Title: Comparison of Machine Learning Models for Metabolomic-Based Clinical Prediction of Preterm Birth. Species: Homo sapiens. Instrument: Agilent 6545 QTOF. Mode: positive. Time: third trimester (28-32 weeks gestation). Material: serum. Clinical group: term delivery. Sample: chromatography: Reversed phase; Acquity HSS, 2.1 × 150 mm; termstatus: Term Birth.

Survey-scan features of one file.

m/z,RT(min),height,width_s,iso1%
217.990,5.58,4.4e2,4,-
225.145,5.58,3.5e2,2,-
269.136,5.58,9.9e2,6,-
167.013,5.58,4.0e2,44,-
208.035,5.58,3.7e2,2,-
101.060,5.59,7.8e2,5,-
333.169,5.59,3.4e2,3,-
252.180,5.59,3.3e2,4,-
234.995,5.59,2.9e2,2,-
202.017,5.59,7.4e2,3,-
145.035,5.59,4.4e2,20,-
197.115,5.60,5.6e2,5,-
943.987,5.60,3.1e2,5,-
321.130,5.60,3.0e2,6,-
115.960,5.60,3.0e2,5,-
239.125,5.61,5.6e2,5,-
237.146,5.61,3.4e2,6,-
207.099,5.62,4.0e2,8,-
161.065,5.62,4.1e2,5,-
88.509,5.62,3.4e2,2,-
281.098,5.62,2.9e2,2,-
249.109,5.63,1.1e3,7,-
285.065,5.63,6.3e2,4,-
221.078,5.63,5.7e2,3,-
245.174,5.63,3.5e2,2,-
191.127,5.63,1.2e3,4,-
271.115,5.63,1.1e3,5,-
235.092,5.63,9.2e2,4,-
112.991,5.63,4.0e2,3,-
343.067,5.63,3.6e2,2,-
237.110,5.63,2.7e2,6,-
305.161,5.64,8.1e2,2,-
71.085,5.64,6.4e2,4,-
156.068,5.64,4.5e2,2,-
465.200,5.64,4.5e2,2,-
117.091,5.64,2.8e2,2,-
86.517,5.64,3.8e2,6,-
291.051,5.64,3.2e2,2,-
136.056,5.65,4.8e2,4,-
419.224,5.65,3.0e2,4,-
186.221,5.66,9.4e2,5,-
275.100,5.66,7.4e2,2,-
177.089,5.67,9.8e2,4,-
142.122,5.68,5.8e2,4,-
90.976,5.68,3.2e2,14,-
139.112,5.68,2.6e2,2,-
267.120,5.69,6.6e2,13,-
128.106,5.69,3.6e2,3,-
488.342,5.69,2.3e2,2,-
69.495,5.69,3.1e2,2,-
493.297,5.71,9.9e2,8,-
377.195,5.71,6.5e2,3,-
181.120,5.71,3.6e2,3,-
115.961,5.72,4.0e2,11,-
207.159,5.72,7.8e2,3,-
943.988,5.72,3.4e2,8,-
239.126,5.72,3.0e2,3,-
239.162,5.73,3.7e2,6,-
307.151,5.73,3.2e2,3,-
333.144,5.73,2.9e2,2,-
312.216,5.74,3.4e2,1,-
134.118,5.74,3.5e2,3,-
199.094,5.74,3.5e2,10,-
250.141,5.75,4.7e2,5,-
205.083,5.75,4.0e2,9,-
256.124,5.75,1.0e3,5,-
91.006,5.77,3.4e2,9,-
151.070,5.77,5.7e2,3,-
153.127,5.77,5.5e2,3,-
253.141,5.78,5.3e2,11,-
263.185,5.78,3.9e2,2,-
135.117,5.78,3.6e2,2,-
70.991,5.78,3.9e2,2,-
145.035,5.78,3.4e2,11,-
98.984,5.79,8.7e2,4,-
210.111,5.79,7.3e2,3,-
67.996,5.79,3.1e2,5,-
100.112,5.79,3.5e2,7,-
91.505,5.80,5.6e2,50,-
238.141,5.80,6.0e2,4,-
265.104,5.80,4.9e2,4,-
88.509,5.80,4.1e2,11,-
537.323,5.81,7.3e2,8,-
421.221,5.82,1.1e3,4,-
222.118,5.82,3.5e2,3,-
241.141,5.82,6.0e2,6,-
314.232,5.82,4.7e2,2,-
200.128,5.82,4.3e2,2,-
195.002,5.83,3.5e2,1,-
337.125,5.83,3.3e2,3,-
279.120,5.83,2.8e2,4,-
261.091,5.84,3.4e2,3,-
137.551,5.84,3.4e2,4,-
360.057,5.84,1.1e3,4,-
313.148,5.84,9.9e2,3,-
403.229,5.84,8.6e2,5,-
274.141,5.84,7.9e2,4,-
297.673,5.84,5.8e2,2,-
311.146,5.84,5.8e2,6,-
117.091,5.84,5.6e2,4,-
156.051,5.84,5.0e2,5,-
327.142,5.84,4.9e2,4,-
269.099,5.84,4.4e2,4,-
411.054,5.84,3.6e2,2,-
279.073,5.84,3.6e2,4,-
293.054,5.84,3.6e2,2,-
229.075,5.85,1.0e3,5,-
285.065,5.85,6.0e2,5,-
377.047,5.85,5.6e2,4,-
243.941,5.85,3.6e2,2,-
359.032,5.85,3.3e2,5,-
297.062,5.85,1.2e3,4,-
425.212,5.85,1.2e3,3,-
321.122,5.85,1.1e3,3,-
156.068,5.85,1.0e3,7,-
307.156,5.85,1.0e3,3,-
161.065,5.85,9.9e2,5,-
223.049,5.85,9.5e2,3,-
219.089,5.85,9.2e2,3,-
107.966,5.85,9.2e2,4,-
324.134,5.85,8.7e2,3,-
140.068,5.85,6.1e2,7,-
456.141,5.85,5.5e2,3,-
336.086,5.85,5.2e2,5,-
263.057,5.85,4.4e2,2,-
365.049,5.85,3.6e2,2,-
533.186,5.85,3.4e2,2,-
350.029,5.85,3.3e2,4,-
186.005,5.85,3.2e2,3,-
251.088,5.85,3.0e2,2,-
288.921,5.85,2.9e2,5,-
419.194,5.86,1.2e3,3,-
332.120,5.86,6.8e2,3,-
457.167,5.86,4.6e2,3,-
90.976,5.86,4.4e2,6,-
259.102,5.86,4.3e2,4,-
331.617,5.86,4.2e2,3,-
226.952,5.86,3.7e2,4,-
345.157,5.86,3.4e2,2,-
205.083,5.86,1.1e3,5,-
190.001,5.86,6.9e2,5,-
131.929,5.86,2.5e2,3,-
86.518,5.87,6.8e2,5,-
112.991,5.88,8.2e2,6,-
237.109,5.88,4.7e2,10,-
281.135,5.88,3.8e2,21,-
329.193,5.89,6.1e2,6,-
265.104,5.89,3.3e2,3,-
265.141,5.89,2.7e2,2,-
283.150,5.89,7.8e2,5,-
581.349,5.89,5.4e2,7,-
375.234,5.90,7.5e2,8,-
196.131,5.90,3.9e2,3,-
123.081,5.91,6.9e2,5,-
465.247,5.91,3.6e2,2,-
181.123,5.92,3.7e2,2,-
156.138,5.93,4.6e2,3,-
134.118,5.93,3.0e2,4,-
167.013,5.93,2.9e2,2,-
229.141,5.93,4.7e2,3,-
357.187,5.94,3.0e2,3,-
179.105,5.95,7.2e2,3,-
233.078,5.96,9.9e2,4,-
273.167,5.96,3.3e2,2,-
279.156,5.96,2.3e2,3,-
374.214,5.96,3.8e2,4,-
134.118,5.96,3.3e2,4,-
625.376,5.96,3.3e2,6,-
195.099,5.98,4.5e2,3,-
419.261,5.98,1.1e3,8,-
287.182,5.99,4.2e2,3,-
69.495,5.99,2.8e2,3,-
209.078,5.99,3.6e2,3,-
333.144,5.99,3.1e2,1,-
323.146,6.00,2.4e2,2,-
144.138,6.00,5.9e2,4,-
145.035,6.00,2.8e2,2,-
509.275,6.01,2.6e2,2,-
104.008,6.01,3.4e2,9,-
267.120,6.03,3.3e2,5,-
295.152,6.04,7.2e2,5,-
167.013,6.04,4.3e2,2,-
88.509,6.04,4.0e2,19,-
280.019,6.04,3.3e2,3,-
265.188,6.04,3.2e2,2,-
325.161,6.05,2.9e2,3,-
463.287,6.06,1.1e3,9,-
203.104,6.06,7.6e2,3,-
237.109,6.06,3.4e2,6,-
943.988,6.06,3.8e2,55,-
177.148,6.07,7.1e2,3,-
261.105,6.07,3.5e2,2,-
223.094,6.08,3.9e2,3,-
214.917,6.08,3.4e2,6,-
247.153,6.09,4.7e2,3,-
309.130,6.09,6.0e2,5,-
235.130,6.09,4.8e2,12,-
91.006,6.10,3.3e2,11,-
291.118,6.10,4.5e2,9,-
100.112,6.10,3.8e2,1,-
